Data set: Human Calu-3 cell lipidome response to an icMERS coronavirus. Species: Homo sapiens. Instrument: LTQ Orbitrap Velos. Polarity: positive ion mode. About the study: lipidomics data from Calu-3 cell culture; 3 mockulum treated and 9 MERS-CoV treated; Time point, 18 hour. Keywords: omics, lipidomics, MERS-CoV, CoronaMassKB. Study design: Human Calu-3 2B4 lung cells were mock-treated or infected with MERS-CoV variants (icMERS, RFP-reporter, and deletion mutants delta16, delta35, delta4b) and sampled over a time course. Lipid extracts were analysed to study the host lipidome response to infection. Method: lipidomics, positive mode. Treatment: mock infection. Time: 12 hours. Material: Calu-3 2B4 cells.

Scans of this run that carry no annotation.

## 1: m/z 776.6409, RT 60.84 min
184.050(100) 184.962(22) 185.965(5) 652.713(22)

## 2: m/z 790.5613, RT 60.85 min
184.029(61) 185.012(12) 186.025(3) 605.666(100)
649.658(3) 747.643(5)

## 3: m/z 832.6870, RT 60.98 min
183.982(12) 418.357(15) 447.387(13) 448.393(10)
633.605(20) 647.686(13) 691.647(100) 773.642(16)
789.650(10) 814.703(13)

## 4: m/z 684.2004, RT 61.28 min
149.045(31) 221.085(49) 225.044(27) 281.052(20)
285.011(18) 341.019(100) 342.020(21) 355.072(61)
359.030(64) 429.090(36)

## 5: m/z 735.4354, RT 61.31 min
95.085(6) 97.101(4) 109.101(5) 111.117(3)
123.117(3) 146.982(10) 184.073(100) 185.077(13)
307.299(3) 322.014(9)

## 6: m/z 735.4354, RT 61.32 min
183.952(70) 321.974(28) 361.401(35) 379.349(100)
589.577(15) 593.629(20) 594.619(20) 611.562(25)
637.633(17) 718.418(31)

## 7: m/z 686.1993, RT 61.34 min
149.045(43) 221.085(63) 341.018(95) 342.018(50)
343.016(100) 355.070(54) 357.068(59) 359.029(62)
361.027(65) 431.087(50)

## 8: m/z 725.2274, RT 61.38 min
361.324(27) 362.291(20) 364.280(100) 365.233(47)
600.674(19) 627.671(24) 666.641(35) 681.555(48)
682.613(19) 707.673(30)

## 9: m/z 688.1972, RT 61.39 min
149.045(35) 221.085(43) 341.018(36) 342.018(37)
343.016(100) 344.016(41) 345.014(41) 357.068(63)
361.027(70) 431.087(38)

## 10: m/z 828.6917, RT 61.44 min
120.966(22) 145.998(4) 164.008(30) 184.073(100)
335.331(9) 463.223(5) 489.238(12) 665.586(6)
687.569(28) 785.546(29)

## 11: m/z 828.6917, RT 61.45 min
183.961(7) 442.317(8) 629.676(4) 666.697(35)
687.626(14) 705.638(9) 785.594(100) 786.207(3)
810.808(3) 828.692(9)

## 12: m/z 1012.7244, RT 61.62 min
365.106(2) 484.325(2) 646.379(3) 850.674(85)
851.678(41) 852.683(4) 1012.728(100)

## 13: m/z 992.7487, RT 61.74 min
358.231(16) 635.629(100) 649.709(13) 650.743(16)
932.732(31) 933.743(20) 934.814(20) 956.950(15)
974.838(63) 975.846(40)

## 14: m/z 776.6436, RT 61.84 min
184.016(100) 184.974(23) 185.986(5) 635.710(3)
652.680(24) 733.662(2)

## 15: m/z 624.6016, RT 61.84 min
147.066(12) 149.045(37) 207.032(18) 221.085(100)
225.043(56) 239.095(23) 281.051(28) 295.103(32)
299.062(18) 369.122(9)

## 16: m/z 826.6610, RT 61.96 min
183.952(100) 184.934(9) 185.960(3) 221.909(4)
627.603(24) 685.666(75) 725.544(8) 767.679(7)
783.582(4) 826.668(23)

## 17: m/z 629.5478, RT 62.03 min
159.117(9) 173.132(9) 187.148(9) 201.164(23)
215.179(19) 295.242(21) 313.253(100) 331.263(11)
387.289(24) 629.546(50)

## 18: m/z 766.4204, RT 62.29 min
183.957(13) 406.305(5) 428.373(5) 625.619(27)
667.917(5) 668.562(32) 707.509(72) 723.558(100)
748.713(6) 749.611(6)

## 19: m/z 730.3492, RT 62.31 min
109.101(2) 121.101(2) 135.116(2) 184.073(6)
265.252(3) 294.316(8) 339.290(100) 367.321(16)
392.292(16) 730.352(34)

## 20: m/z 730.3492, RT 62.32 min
339.332(19) 364.284(19) 367.378(5) 392.291(100)
712.676(16)

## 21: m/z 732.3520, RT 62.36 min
184.047(90) 341.420(5) 365.440(10) 392.419(30)
393.397(39) 394.427(24) 591.664(100) 713.821(6)
714.839(22) 715.818(7)

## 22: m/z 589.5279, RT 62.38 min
289.298(6) 306.288(6) 307.345(23) 473.492(6)
529.581(16) 531.590(22) 533.668(6) 553.680(10)
571.609(100) 572.632(32)

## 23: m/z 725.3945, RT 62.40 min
333.338(25) 340.009(24) 351.339(100) 706.683(2)
708.315(45)

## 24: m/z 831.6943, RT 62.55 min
183.945(100) 669.716(7) 690.639(4) 708.622(2)
772.578(3) 787.655(3) 788.621(27) 813.683(33)

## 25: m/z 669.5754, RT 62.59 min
283.245(5) 311.277(6) 329.322(12) 385.375(24)
611.586(5) 613.549(11) 633.769(6) 650.920(5)
651.740(100) 652.547(10)

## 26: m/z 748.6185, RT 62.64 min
184.010(100) 185.015(3) 364.278(7) 385.326(2)
607.689(7) 730.735(2)

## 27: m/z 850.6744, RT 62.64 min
125.000(2) 184.074(69) 185.077(2) 667.622(2)
850.675(100)

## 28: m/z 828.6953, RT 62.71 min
184.005(100) 184.985(18) 629.666(25) 643.675(5)
648.812(5) 687.721(32) 769.740(8) 785.643(29)
810.824(42) 811.721(6)

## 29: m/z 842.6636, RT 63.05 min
183.952(100) 657.649(8) 680.688(3) 731.338(4)
782.900(3) 783.632(7) 784.732(3) 787.407(85)
799.732(3) 824.810(4)

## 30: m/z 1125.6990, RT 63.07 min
542.534(10) 771.699(11) 1038.215(14) 1064.095(11)
1065.259(14) 1067.117(10) 1067.807(100) 1107.129(51)
1108.058(94) 1109.007(26)

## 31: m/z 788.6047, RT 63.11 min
183.992(100) 603.617(9) 647.694(43) 731.427(2)
732.371(6) 770.782(2) 788.609(11)

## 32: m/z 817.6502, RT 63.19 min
184.009(100) 185.009(16) 185.964(3) 632.685(5)
757.861(2) 758.696(5) 759.708(7) 799.826(7)
800.756(2)

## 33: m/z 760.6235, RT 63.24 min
184.007(25) 364.292(8) 365.279(10) 392.325(8)
393.326(12) 420.355(12) 421.365(20) 422.346(11)
619.642(100) 742.666(10)

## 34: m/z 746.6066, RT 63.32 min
183.985(100) 420.341(3) 605.601(52) 703.547(5)
727.840(2) 728.730(5)

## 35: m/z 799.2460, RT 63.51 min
184.056(82) 657.786(20) 658.802(15) 738.667(14)
739.661(100) 740.686(19) 755.660(11) 756.661(8)
780.821(15) 781.749(19)

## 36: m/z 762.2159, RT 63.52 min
149.045(10) 184.073(100) 185.077(12) 281.051(10)
282.052(7) 283.049(11) 301.059(8) 343.016(9)
357.068(7) 417.035(8)

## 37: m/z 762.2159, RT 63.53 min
184.042(56) 281.091(52) 282.088(41) 283.057(81)
431.159(49) 432.198(26) 505.222(70) 506.213(46)
507.184(77) 620.734(100)

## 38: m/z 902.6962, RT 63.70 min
183.940(100) 592.491(10) 717.762(3) 719.702(3)
761.621(32) 842.543(32) 843.662(20) 883.937(5)
884.800(9) 885.859(3)

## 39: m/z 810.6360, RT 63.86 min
337.306(12) 392.380(24) 419.445(10) 449.439(15)
472.474(14) 474.469(98) 630.742(11) 669.721(100)
751.668(51) 792.775(19)

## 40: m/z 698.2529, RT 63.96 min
147.066(14) 149.045(43) 207.033(22) 221.085(100)
225.043(55) 239.095(30) 281.051(41) 295.103(33)
299.062(25) 369.122(15)

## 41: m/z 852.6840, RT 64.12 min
184.033(20) 711.730(100) 712.348(2) 792.755(17)
793.714(30) 809.713(3)

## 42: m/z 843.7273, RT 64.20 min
183.976(100) 184.961(3) 783.670(3) 825.772(15)

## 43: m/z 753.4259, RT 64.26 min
340.010(22) 361.379(40) 379.371(100) 735.603(8)
736.438(27)

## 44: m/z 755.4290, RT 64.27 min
340.087(16) 341.072(14) 341.958(16) 361.336(36)
362.427(20) 363.434(31) 379.384(100) 380.383(48)
381.401(71) 738.211(85)

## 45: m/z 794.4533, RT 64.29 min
95.085(3) 97.101(3) 109.101(3) 120.966(9)
125.000(7) 146.982(14) 164.009(7) 184.073(100)
185.077(3) 307.299(3)

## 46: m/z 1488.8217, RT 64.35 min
711.706(68) 821.729(63) 868.563(68) 878.255(100)
880.832(60) 1000.761(68) 1210.929(93) 1374.955(76)
1388.291(65) 1471.304(96)

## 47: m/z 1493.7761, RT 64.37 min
847.653(34) 873.639(43) 875.685(27) 877.562(98)
891.664(98) 921.537(33) 1367.139(35) 1450.976(33)
1475.327(55) 1476.034(100)

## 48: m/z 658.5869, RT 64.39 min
292.297(7) 412.409(4) 413.389(4) 439.513(28)
440.486(81) 441.410(100) 468.452(4) 469.448(6)
640.714(3)

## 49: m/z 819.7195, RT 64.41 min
184.016(100) 185.010(28) 185.995(9) 759.764(3)
760.713(2) 801.800(12)

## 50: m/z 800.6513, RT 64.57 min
184.007(100) 184.878(3) 504.420(4) 659.743(27)
739.708(7) 740.735(78) 741.707(34) 757.633(4)
782.031(6) 782.863(7)

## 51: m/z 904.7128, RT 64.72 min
183.965(100) 592.575(8) 711.057(9) 763.730(14)
844.685(24) 845.680(19) 846.721(10) 886.009(9)
886.838(13) 887.774(10)

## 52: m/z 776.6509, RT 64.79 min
183.995(100) 184.994(2) 385.352(2) 392.316(5)
591.634(5) 635.707(3) 758.783(3)

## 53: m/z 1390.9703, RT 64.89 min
686.004(30) 693.841(28) 782.625(29) 824.705(36)
843.539(49) 938.784(43) 1031.087(29) 1330.379(55)
1372.346(28) 1373.253(100)

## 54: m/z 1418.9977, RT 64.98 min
799.482(19) 825.547(53) 826.486(33) 843.545(64)
844.634(50) 853.608(37) 854.633(54) 871.655(88)
872.604(100) 897.606(20)

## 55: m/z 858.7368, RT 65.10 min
120.966(2) 164.009(4) 184.074(100) 185.077(5)
186.079(3) 207.998(4) 312.327(4) 678.676(21)
717.619(4) 815.593(7)

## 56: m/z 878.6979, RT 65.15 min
183.969(100) 592.530(4) 695.779(3) 736.898(3)
737.723(41) 817.702(3) 818.700(37) 819.669(26)
859.823(2) 860.829(3)

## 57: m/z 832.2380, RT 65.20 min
149.045(26) 221.085(44) 225.043(15) 281.052(45)
285.010(17) 299.062(29) 341.018(25) 355.070(100)
359.029(17) 415.037(23)

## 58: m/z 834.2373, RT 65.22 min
149.045(52) 221.085(64) 281.052(59) 283.049(25)
285.010(27) 299.062(39) 341.018(27) 355.070(100)
356.071(50) 357.068(70)

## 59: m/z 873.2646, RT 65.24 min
183.985(50) 185.011(13) 599.599(100) 687.799(41)
813.678(63) 814.799(41) 829.652(19) 830.797(13)
854.903(39) 855.827(42)

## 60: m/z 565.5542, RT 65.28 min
141.049(22) 155.100(21) 169.138(26) 183.195(25)
239.218(19) 253.227(44) 291.280(38) 297.294(37)
309.329(100) 547.592(25)

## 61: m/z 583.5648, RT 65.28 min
95.086(6) 229.159(16) 235.287(6) 244.153(6)
342.803(6) 527.366(13) 534.594(8) 552.672(6)
565.612(7) 583.562(100)

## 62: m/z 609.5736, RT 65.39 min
136.996(5) 151.044(5) 249.262(11) 250.199(10)
267.225(43) 268.224(71) 269.219(19) 286.290(7)
590.695(34) 591.660(100)

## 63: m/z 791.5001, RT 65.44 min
184.018(28) 417.504(8) 605.703(11) 606.667(100)
645.726(12) 649.763(15) 650.747(20) 667.727(17)
693.722(9) 773.841(8)

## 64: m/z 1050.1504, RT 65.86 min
268.301(3) 296.332(3) 297.335(2) 524.577(48)
525.580(100) 526.583(59) 527.587(6)

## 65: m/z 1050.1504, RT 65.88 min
524.905(75) 525.698(100) 526.508(32)

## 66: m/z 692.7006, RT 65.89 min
184.027(11) 462.391(4) 490.475(4) 491.497(6)
492.401(3) 632.670(3) 634.693(20) 674.619(52)
675.675(21) 692.707(100)

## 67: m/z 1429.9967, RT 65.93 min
576.713(50) 577.612(48) 601.633(37) 602.784(61)
852.852(33) 905.844(62) 907.027(100) 1385.313(38)
1411.440(52) 1412.462(70)

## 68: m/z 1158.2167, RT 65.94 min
435.460(20) 531.502(21) 532.367(100) 533.434(93)
547.523(38) 549.463(28) 597.317(58) 634.632(25)
1140.060(79) 1140.868(35)

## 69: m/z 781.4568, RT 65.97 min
340.004(19) 389.451(45) 407.440(100) 763.031(3)
764.389(24)

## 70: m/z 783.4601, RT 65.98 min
389.396(40) 390.437(31) 391.414(28) 407.416(92)
408.432(64) 409.412(75) 723.585(100) 724.542(49)
765.694(19) 766.458(40)

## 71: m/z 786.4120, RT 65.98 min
125.000(3) 184.073(100) 313.274(3) 339.290(12)
367.321(4) 392.293(4) 395.352(22) 423.384(2)
448.355(2) 786.415(8)

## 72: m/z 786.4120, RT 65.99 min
184.022(43) 339.313(9) 364.345(9) 392.398(100)
395.431(32) 420.502(17) 448.458(56) 474.469(14)
768.034(8) 768.813(28)

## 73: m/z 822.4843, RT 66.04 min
183.964(100) 549.634(5) 681.592(10) 724.541(8)
762.779(6) 763.629(85) 779.687(43) 803.808(5)
804.762(22) 805.679(9)

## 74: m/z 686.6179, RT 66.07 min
412.400(5) 413.383(4) 439.451(16) 440.454(45)
441.429(48) 467.492(24) 468.496(81) 469.451(100)
496.522(6) 497.490(9)

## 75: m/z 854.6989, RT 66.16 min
184.027(100) 184.932(2) 712.845(7) 713.773(16)
794.750(10) 795.744(15) 810.785(13) 811.736(20)
836.046(3) 836.883(5)

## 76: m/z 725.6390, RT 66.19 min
361.379(37) 362.316(28) 364.285(100) 365.278(89)
522.593(33) 627.626(37) 666.559(84) 682.569(33)
707.879(100) 708.719(84)

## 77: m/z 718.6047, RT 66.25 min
125.000(2) 184.073(100) 524.577(13)

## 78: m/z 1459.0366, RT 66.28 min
839.622(30) 853.663(41) 857.582(49) 858.721(26)
867.646(52) 871.640(83) 885.590(100) 899.418(31)
1440.401(30) 1441.179(37)

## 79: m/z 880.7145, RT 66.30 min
183.992(81) 184.997(4) 592.623(3) 697.762(4)
739.739(100) 820.699(8) 821.705(20) 837.726(2)
861.912(2) 862.853(7)

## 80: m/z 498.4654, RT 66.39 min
480.468(100) 481.376(72)

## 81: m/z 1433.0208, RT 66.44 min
827.383(53) 852.371(38) 857.579(53) 858.604(63)
1372.314(35) 1373.318(71) 1397.086(50) 1414.320(64)
1415.244(100) 1416.068(35)

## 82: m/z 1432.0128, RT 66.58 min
576.648(38) 604.635(45) 605.677(49) 825.719(40)
853.539(48) 1356.298(39) 1413.308(35) 1414.390(52)
1415.462(35) 1432.000(100)

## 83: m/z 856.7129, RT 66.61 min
184.007(100) 184.938(4) 592.580(3) 715.735(22)
796.702(3) 837.923(3) 838.876(6)

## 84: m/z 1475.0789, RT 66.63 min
853.553(51) 854.557(53) 871.520(95) 872.469(92)
873.572(39) 874.512(43) 881.505(57) 882.496(63)
899.543(98) 900.509(100)

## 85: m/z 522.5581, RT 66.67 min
447.532(38) 448.519(22) 468.556(100)

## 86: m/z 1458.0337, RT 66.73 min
601.693(61) 602.748(55) 603.623(66) 604.655(68)
605.733(39) 857.551(66) 875.634(59) 879.573(53)
883.551(43) 1440.336(100)

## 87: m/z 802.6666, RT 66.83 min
183.967(100) 661.673(13) 783.845(6) 784.825(8)

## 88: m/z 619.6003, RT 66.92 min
247.212(10) 268.335(84) 269.332(25) 297.349(12)
363.433(100) 373.447(20) 391.417(24) 600.742(13)
601.710(49)

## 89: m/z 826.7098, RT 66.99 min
125.000(3) 146.982(12) 184.073(100) 222.014(8)
551.504(8) 605.550(5) 621.618(12) 627.529(3)
643.599(4) 767.592(19)

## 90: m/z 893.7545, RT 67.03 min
125.000(3) 146.982(12) 184.073(100) 185.077(10)
497.305(3) 524.574(8) 637.466(3) 652.553(3)
688.630(4) 710.611(9)

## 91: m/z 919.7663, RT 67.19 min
146.981(8) 184.073(100) 185.077(8) 297.277(4)
309.276(6) 550.590(12) 639.142(18) 651.529(4)
736.547(5) 832.588(15)

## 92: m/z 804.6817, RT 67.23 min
184.003(100) 185.005(3) 605.666(26) 619.693(2)
663.732(4) 745.717(2) 785.909(4) 786.866(6)

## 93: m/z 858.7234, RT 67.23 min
125.000(4) 184.074(100) 185.077(20) 186.078(7)

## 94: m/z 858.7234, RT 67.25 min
184.018(100) 184.976(21) 185.996(6) 281.171(2)
601.599(5) 602.617(3) 717.774(35) 798.956(4)
839.907(3) 840.915(10)

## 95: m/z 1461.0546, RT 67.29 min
575.769(53) 860.535(50) 867.462(80) 868.686(59)
871.641(51) 872.601(73) 885.492(94) 886.585(100)
898.611(53) 1443.257(87)

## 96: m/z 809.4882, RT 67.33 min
339.963(16) 417.432(51) 435.406(100) 684.718(2)
749.542(6) 750.563(4) 791.849(7) 792.513(8)

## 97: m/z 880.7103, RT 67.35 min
183.999(52) 604.598(6) 605.643(6) 739.801(6)
819.736(7) 820.743(100) 821.728(70) 837.656(7)
862.874(5) 863.771(4)

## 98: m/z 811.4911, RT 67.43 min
340.078(11) 341.994(14) 417.479(54) 435.503(100)
436.474(54) 437.483(79) 751.651(21) 752.648(12)
793.073(10) 794.394(37)

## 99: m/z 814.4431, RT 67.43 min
184.073(100) 185.077(5) 207.998(4) 339.290(56)
367.321(5) 395.352(8) 423.384(26) 451.415(6)
476.387(8) 814.446(40)

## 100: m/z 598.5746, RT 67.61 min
95.085(6) 109.101(9) 185.154(16) 260.931(26)
278.942(10) 451.451(8) 463.220(53) 543.399(18)
580.591(8) 598.583(100)

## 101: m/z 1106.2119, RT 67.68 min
296.332(6) 297.335(4) 535.602(2) 552.609(56)
553.612(100) 554.615(51) 555.617(6)

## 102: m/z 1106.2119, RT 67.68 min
553.016(100) 553.706(88) 554.387(33)

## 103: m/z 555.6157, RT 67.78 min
296.828(17) 297.767(29) 298.731(17) 301.719(3)
535.075(2) 537.011(100)

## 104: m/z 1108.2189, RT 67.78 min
296.332(4) 297.335(6) 298.338(3) 536.605(2)
552.609(16) 553.612(66) 554.615(100) 555.617(69)
556.621(20)

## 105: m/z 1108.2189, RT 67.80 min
552.745(20) 553.763(76) 554.726(100) 555.682(56)
556.669(12)

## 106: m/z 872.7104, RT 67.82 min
183.979(100) 423.328(3) 504.419(3) 687.675(15)
812.742(6) 813.657(10) 814.727(5) 853.916(4)
854.907(16) 855.717(8)

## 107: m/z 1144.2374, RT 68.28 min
120.076(16) 321.176(16) 435.142(15) 480.082(16)
496.767(15) 506.857(17) 552.608(48) 557.447(37)
592.640(100) 612.873(15)

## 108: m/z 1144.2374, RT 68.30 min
532.498(23) 552.696(38) 566.767(12) 583.574(10)
592.826(100) 1070.300(9) 1084.115(30) 1086.107(9)
1100.770(9) 1126.111(55)

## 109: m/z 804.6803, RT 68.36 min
183.999(100) 522.582(16) 533.538(17) 547.553(12)
549.563(20) 561.535(7) 605.634(30) 663.625(6)
786.901(22) 787.809(10)

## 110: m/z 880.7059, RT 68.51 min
183.981(52) 283.333(13) 579.549(8) 605.663(13)
819.704(5) 820.732(76) 821.734(100) 837.778(7)
862.938(13) 863.945(8)

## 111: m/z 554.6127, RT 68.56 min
296.594(27) 297.580(32) 535.908(100)

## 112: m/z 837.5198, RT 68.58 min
339.977(17) 445.461(61) 463.465(100) 777.665(2)
778.662(12) 819.899(4) 820.509(8)

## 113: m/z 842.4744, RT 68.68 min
313.215(6) 392.305(8) 495.487(30) 521.490(30)
569.506(15) 597.543(20) 625.562(17) 824.943(9)
825.773(58) 842.466(100)

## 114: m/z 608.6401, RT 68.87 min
284.295(93) 285.298(97) 296.331(23) 300.326(77)
328.357(21) 340.358(69) 341.361(100) 342.364(20)
352.394(24) 356.389(51)

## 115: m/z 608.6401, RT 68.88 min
284.261(62) 285.284(59) 300.323(43) 340.356(56)
341.363(79) 342.374(17) 356.387(38) 552.394(53)
590.669(61) 591.592(100)

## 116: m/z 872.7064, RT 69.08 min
184.014(100) 571.628(6) 617.582(7) 645.699(6)
687.738(15) 812.958(7) 813.802(8) 854.054(13)
855.006(27) 855.859(10)

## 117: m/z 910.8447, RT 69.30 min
441.380(28) 507.663(48) 634.649(41) 635.755(48)
850.896(35) 851.879(38) 852.853(84) 875.855(27)
893.115(100) 893.855(91)

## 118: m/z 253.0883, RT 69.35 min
59.004(48) 151.139(8) 169.047(10) 193.041(53)
194.996(94) 196.245(26) 207.259(12) 211.027(75)
235.177(100) 236.148(18)
